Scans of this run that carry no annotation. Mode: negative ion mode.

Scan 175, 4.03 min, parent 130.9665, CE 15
100.3721 100

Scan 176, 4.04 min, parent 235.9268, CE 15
101.9422 100
131.8979 28
152.0717 26
174.8990 49
192.9089 26
202.8605 31
219.8645 25
220.0558 36
220.8641 35
221.8632 21
222.0430 69

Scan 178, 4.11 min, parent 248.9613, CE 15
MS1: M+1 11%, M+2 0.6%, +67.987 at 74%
99.9258 35
150.0007 100
166.8637 29
169.9302 90
185.8845 35
189.0316 73

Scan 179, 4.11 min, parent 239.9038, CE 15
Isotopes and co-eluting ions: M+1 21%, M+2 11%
111.0834 34
113.1450 32
130.9661 100
132.9048 66
150.9158 91
151.8940 35
155.9869 40
171.1032 76
177.0938 28
207.8605 32
220.8574 54
221.8364 33
221.8621 77
222.8618 38

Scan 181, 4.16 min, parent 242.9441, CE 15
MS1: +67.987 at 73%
131.8986 48
146.9599 74
150.0580 58
150.9150 61
156.8894 67
157.8740 74
159.0406 93
174.9546 58
207.8605 67
207.9276 77
208.8609 77
208.8679 100

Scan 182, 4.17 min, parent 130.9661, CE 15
68.2569 100

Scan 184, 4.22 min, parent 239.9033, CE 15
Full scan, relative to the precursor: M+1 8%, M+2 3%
86.9780 15
130.9669 15
132.9038 100
146.9635 20
148.8976 59
150.9175 48
151.8967 24
151.9112 17
154.0643 17
160.8920 14
162.0504 36
164.8983 18
195.0629 21
207.8621 35

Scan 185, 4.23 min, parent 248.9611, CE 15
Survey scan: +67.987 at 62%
91.0174 61
112.9874 37
116.9276 37
130.0420 65
132.0189 53
157.8939 43
163.0804 61
170.0731 100
195.0439 47
196.0407 37
205.8317 39
223.0396 35
224.0496 84
225.0552 53

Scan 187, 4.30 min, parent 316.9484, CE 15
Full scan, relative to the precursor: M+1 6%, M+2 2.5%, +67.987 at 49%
99.9268 65
112.9846 61
116.9260 89
176.8784 74
184.8724 66
205.2138 45
208.8648 100
209.0698 92
210.8909 58
223.1668 74
226.8774 42
227.8779 66
229.1320 47
242.1416 97

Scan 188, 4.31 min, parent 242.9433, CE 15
86.9752 53
146.1135 49
159.0076 67
162.8881 38
208.8624 100
227.8532 46

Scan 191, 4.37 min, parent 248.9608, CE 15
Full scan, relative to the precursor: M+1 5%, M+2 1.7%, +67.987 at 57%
106.0665 65
112.9843 31
134.0592 33
144.9008 41
157.9031 43
162.0550 100
166.8681 31
168.8608 24
180.9124 31

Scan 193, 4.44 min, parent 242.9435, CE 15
102.9716 65
130.9635 78
130.9686 59
132.9259 53
133.9048 39
134.0626 41
165.0535 53
170.9972 31
174.9588 100
208.1094 63
226.8691 98
226.8757 38
231.1072 59

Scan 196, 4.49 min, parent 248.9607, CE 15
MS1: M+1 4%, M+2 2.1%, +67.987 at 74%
112.9831 81
134.0597 45
136.9215 100
166.8654 69
171.0471 82
172.9038 48
179.1067 61
180.9088 52
185.8846 58

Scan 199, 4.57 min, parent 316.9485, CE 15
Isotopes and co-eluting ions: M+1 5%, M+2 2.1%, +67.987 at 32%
112.9854 46
116.9278 53
148.1206 38
148.8993 38
159.8910 34
161.0999 31
174.8996 34
209.8673 33
226.8756 69
228.8953 100
299.0766 24

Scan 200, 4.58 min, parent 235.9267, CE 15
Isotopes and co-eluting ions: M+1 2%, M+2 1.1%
57.9503 27
96.9611 29
101.9408 100
124.0147 40
129.9023 31
136.0277 62
143.8908 36
146.9359 31
149.9093 62
161.8969 27
193.2222 33

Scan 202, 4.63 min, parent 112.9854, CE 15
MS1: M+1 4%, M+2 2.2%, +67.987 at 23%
91.4474 24
99.9246 100
100.3963 18

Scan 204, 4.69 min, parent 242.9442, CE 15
86.9772 26
88.9723 23
102.9708 23
108.0332 31
118.9658 29
130.9645 100
150.9522 19
159.8992 23
164.8919 31
174.9548 35
207.8606 64
208.8555 23
208.8673 31

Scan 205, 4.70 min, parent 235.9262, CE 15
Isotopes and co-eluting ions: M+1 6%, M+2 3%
100.0393 39
102.9475 35
130.9105 29
143.8942 49
158.8932 27
190.9159 39
219.8622 37
220.8605 100

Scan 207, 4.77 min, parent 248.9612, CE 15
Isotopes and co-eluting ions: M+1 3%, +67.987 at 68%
119.3205 100
119.3507 52

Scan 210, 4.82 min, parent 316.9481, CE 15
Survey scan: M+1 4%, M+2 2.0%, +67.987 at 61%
112.9843 42
128.9454 100
135.9921 63
141.1438 65
207.8288 39
210.8652 67
212.1117 81
228.8757 65
229.8898 56

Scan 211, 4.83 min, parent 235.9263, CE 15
76.9684 87
101.9447 76
102.9479 52
131.8970 21
145.9271 32
146.9227 37
147.8908 20
203.8270 28
216.8579 25
219.8600 100
220.8596 51

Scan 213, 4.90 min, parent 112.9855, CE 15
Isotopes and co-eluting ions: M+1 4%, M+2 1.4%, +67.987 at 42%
97.9306 32
99.9254 100

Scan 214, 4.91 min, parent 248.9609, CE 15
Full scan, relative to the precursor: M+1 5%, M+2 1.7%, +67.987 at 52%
112.9849 44
114.8720 100
157.9013 53
157.9260 42
161.9389 80
166.8654 71
180.9151 36
186.8693 38

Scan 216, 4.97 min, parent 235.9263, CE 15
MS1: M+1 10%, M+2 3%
76.9686 29
101.9421 57
102.9425 43
102.9473 36
102.9520 66
126.0793 43
146.9215 100
149.9173 90
192.8965 29
219.8601 98
220.8597 96

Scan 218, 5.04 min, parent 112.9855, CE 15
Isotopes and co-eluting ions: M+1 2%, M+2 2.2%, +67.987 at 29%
70.8850 100
83.9770 86
94.0773 73
99.9245 100

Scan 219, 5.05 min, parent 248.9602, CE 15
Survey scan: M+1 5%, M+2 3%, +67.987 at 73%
137.0607 68
210.0796 100

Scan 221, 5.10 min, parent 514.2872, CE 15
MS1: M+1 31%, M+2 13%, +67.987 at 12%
146.9618 10
174.9548 33
205.8260 4
241.9113 8
264.9242 6
264.9989 4
265.8217 7
265.8319 6
330.0593 7
347.7744 6
357.0908 5
379.2110 4
385.7864 10
514.2838 100

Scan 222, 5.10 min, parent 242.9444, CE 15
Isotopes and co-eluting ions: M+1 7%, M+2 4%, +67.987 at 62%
89.9400 58
99.9248 42
130.9645 96
136.9395 56
145.0182 42
206.8726 36
207.8572 44
228.8856 100
229.1879 33

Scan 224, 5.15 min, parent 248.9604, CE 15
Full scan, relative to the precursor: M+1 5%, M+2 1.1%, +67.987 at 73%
112.9840 24
136.9241 100
183.1018 27
183.1403 27
186.8743 30
186.9070 24

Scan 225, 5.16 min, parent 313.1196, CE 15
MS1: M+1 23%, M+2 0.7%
112.9857 100
148.8988 49
153.0953 41
160.0375 34
168.1037 31
196.9902 35
197.0732 53
239.1199 31
241.0992 30
241.1348 77
255.0182 23
262.0321 39
298.1608 26

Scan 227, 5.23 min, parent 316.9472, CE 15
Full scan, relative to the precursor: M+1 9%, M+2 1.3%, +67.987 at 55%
63.0002 20
86.9762 20
112.9851 100
116.9255 40
130.9635 28
200.0891 23
208.8671 42
211.0528 31
220.2263 28
226.8759 49
227.8861 46
228.8930 54
247.1335 25
272.8857 40

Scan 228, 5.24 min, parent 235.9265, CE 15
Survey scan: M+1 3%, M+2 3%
101.9378 37
102.9497 100
116.9263 63
142.8873 61
145.9290 39
146.9370 67
159.8948 37
160.1676 61
218.8574 61
219.8611 35
220.8573 54
221.8599 65

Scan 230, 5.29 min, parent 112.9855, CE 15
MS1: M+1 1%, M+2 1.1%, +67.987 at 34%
77.2467 100
99.9251 68

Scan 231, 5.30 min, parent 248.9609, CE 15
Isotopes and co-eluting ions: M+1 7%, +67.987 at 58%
94.0281 60
99.9260 43
100.9342 48
134.0082 100
134.0260 73

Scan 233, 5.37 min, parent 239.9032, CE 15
76.0289 52
76.9699 33
86.9760 33
118.9650 31
130.9660 31
132.9046 100
143.8908 35
149.9665 29
151.1399 35
151.9203 47
153.0905 66
154.9463 42
162.8926 35
174.9561 81

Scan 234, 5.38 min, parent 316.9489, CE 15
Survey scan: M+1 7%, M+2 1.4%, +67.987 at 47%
92.9036 82
99.9247 42
112.9812 83
112.9854 61
187.0068 58
208.8651 50
226.8802 100
228.8950 39
229.8889 45
233.0820 53
273.0846 61
274.8200 47

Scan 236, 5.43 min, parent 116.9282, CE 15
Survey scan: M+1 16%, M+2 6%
57.0533 18
99.9261 100
100.0233 12
116.9270 58

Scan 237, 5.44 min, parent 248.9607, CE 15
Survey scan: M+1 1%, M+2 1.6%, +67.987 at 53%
70.3522 100
136.9212 47
152.9167 66
181.9708 50

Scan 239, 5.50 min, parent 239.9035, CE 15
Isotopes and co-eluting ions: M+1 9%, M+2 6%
130.9668 100
132.9024 49
146.9609 88
149.9058 15
150.0958 15
160.8944 23
161.8960 62
164.8935 15
174.9518 14
207.8600 32
224.8615 59

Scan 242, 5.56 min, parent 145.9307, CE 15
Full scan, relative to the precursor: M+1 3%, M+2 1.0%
100.9324 41
144.3764 100

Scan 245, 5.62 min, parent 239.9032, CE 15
86.9745 30
121.0289 60
130.9650 66
132.9066 49
146.9611 80
148.8990 70
149.9085 37
150.9148 25
151.9156 39
174.9534 52
174.9590 100
194.9037 28
203.8644 30
221.8622 27

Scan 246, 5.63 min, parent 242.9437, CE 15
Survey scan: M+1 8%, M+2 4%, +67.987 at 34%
86.9745 100
130.9666 28
146.9622 20
174.9576 20
182.9572 22
183.0138 59
207.8573 32
207.8692 51
217.0364 26
224.8676 20

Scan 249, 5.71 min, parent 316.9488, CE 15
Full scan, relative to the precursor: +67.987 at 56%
80.0522 33
116.9305 29
124.0430 40
136.9244 57
153.9353 31
162.0557 81
178.0869 28
190.0900 38
208.8663 44
224.0859 43
224.8201 42
252.0873 100
264.8305 61
282.8386 29

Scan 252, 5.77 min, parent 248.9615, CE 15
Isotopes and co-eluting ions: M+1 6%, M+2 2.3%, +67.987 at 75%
79.9572 43
103.0409 55
118.0632 45
123.0305 88
152.0711 38
180.0710 75
196.0590 100
225.0937 43
232.8255 75

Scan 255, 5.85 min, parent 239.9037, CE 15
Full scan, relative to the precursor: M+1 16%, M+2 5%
86.9753 20
130.9663 99
132.9034 100
146.9662 18
148.8994 45
149.9033 36
150.9099 11
150.9143 53
162.9656 52
174.9590 54
204.8505 15
221.8582 69
226.0886 16

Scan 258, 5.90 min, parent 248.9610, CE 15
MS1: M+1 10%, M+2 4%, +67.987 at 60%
116.9289 71
155.9019 100
185.8726 76
232.8320 86

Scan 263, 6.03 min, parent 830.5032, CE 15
255.2318 32
279.2337 41
280.2396 20
281.2478 23
283.2452 19
283.2640 80
284.2664 19
303.2333 17
762.5102 35
763.5173 20
769.6264 17
770.5704 28
771.6382 100
772.5933 17

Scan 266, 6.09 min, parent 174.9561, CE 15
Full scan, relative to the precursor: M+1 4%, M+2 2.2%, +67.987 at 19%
130.8010 73
130.9645 41
138.9315 100
158.9169 57

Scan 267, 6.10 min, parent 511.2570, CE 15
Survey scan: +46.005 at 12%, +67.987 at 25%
79.9563 41
124.0082 45
181.1785 29
238.8664 25
283.8618 54
305.8101 26
415.8672 32
421.2897 29
453.6968 39
485.9028 35
492.2388 48
492.2506 27
497.8400 39
511.2572 100

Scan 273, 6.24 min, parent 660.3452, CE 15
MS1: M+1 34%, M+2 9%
514.2844 16
514.2949 16
554.1862 13
568.2058 100
569.2097 22
570.2056 42
570.2166 16
571.2122 28
613.2039 52
614.2084 78
615.2172 34
616.2165 44
644.1689 15
660.3466 29

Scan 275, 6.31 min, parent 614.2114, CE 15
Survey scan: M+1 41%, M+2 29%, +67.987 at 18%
63.9304 10
143.0702 6
359.6638 5
450.0560 7
469.0268 5
496.2746 100
497.0940 9
497.2726 35
497.2824 21
547.3037 6
567.1994 6
568.1955 8
570.2097 11
614.2181 9

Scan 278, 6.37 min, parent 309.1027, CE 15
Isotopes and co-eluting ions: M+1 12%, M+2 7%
95.8896 34
144.0444 26
148.0768 27
174.0929 36
174.9574 44
183.0123 100
195.0702 37
215.0956 40
222.0949 31
242.1208 82
253.0990 96
253.1072 25
269.1295 42
282.8499 30

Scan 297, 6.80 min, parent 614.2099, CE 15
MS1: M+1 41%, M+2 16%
83.0489 31
147.0829 42
185.1104 28
230.1289 28
241.0062 33
257.1551 33
279.2320 28
330.1381 28
409.9996 32
512.5688 35
523.2037 36
525.3065 29
547.2975 100
599.2410 35

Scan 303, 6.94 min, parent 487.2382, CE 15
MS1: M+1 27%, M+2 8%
83.0511 17
173.0961 19
333.2305 17
377.2817 24
393.2760 17
394.2861 27
395.2956 15
413.3060 14
426.6999 17
427.4701 22
443.3170 55
467.2827 41
469.2931 17
487.2392 100

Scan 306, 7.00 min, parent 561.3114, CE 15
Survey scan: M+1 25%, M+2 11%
61.9892 2
95.1197 2
255.0621 2
257.1291 3
283.2655 4
419.7931 3
427.1742 2
454.2025 2
494.2620 14
496.2745 35
497.2772 9
518.2976 2
518.3223 3
561.3110 100

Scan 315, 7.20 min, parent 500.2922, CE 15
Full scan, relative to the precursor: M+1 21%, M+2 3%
80.9643 1
124.0089 2
360.9759 1
366.2525 1
405.2616 2
407.2751 2
421.3100 2
426.3061 1
453.3008 3
454.3060 2
457.3252 2
471.3215 1
495.0582 1
500.2932 100

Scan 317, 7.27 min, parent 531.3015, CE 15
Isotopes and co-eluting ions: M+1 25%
487.3084 9
487.3389 1
487.8180 1
488.3141 4
531.3011 100

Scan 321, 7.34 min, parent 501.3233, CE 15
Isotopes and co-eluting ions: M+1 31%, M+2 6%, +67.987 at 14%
199.1732 4
201.1609 2
283.0625 4
291.1675 2
360.2735 4
367.2125 2
379.3025 2
384.8851 2
389.2908 2
394.3212 2
409.3149 3
438.3116 2
454.3003 2
501.3209 100

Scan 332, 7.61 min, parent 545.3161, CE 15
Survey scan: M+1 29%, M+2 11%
152.1930 1
204.1670 2
305.2478 1
393.3188 1
449.3229 1
471.3070 1
472.7885 1
499.3074 26
500.3121 6
501.3072 1
501.3270 2
502.3343 1
503.1895 2
545.3156 100

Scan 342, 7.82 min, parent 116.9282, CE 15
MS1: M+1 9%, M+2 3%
99.9254 100
99.9902 30
100.9258 29
101.0146 10
116.9290 28

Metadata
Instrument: Waters SYNAPT G2-S
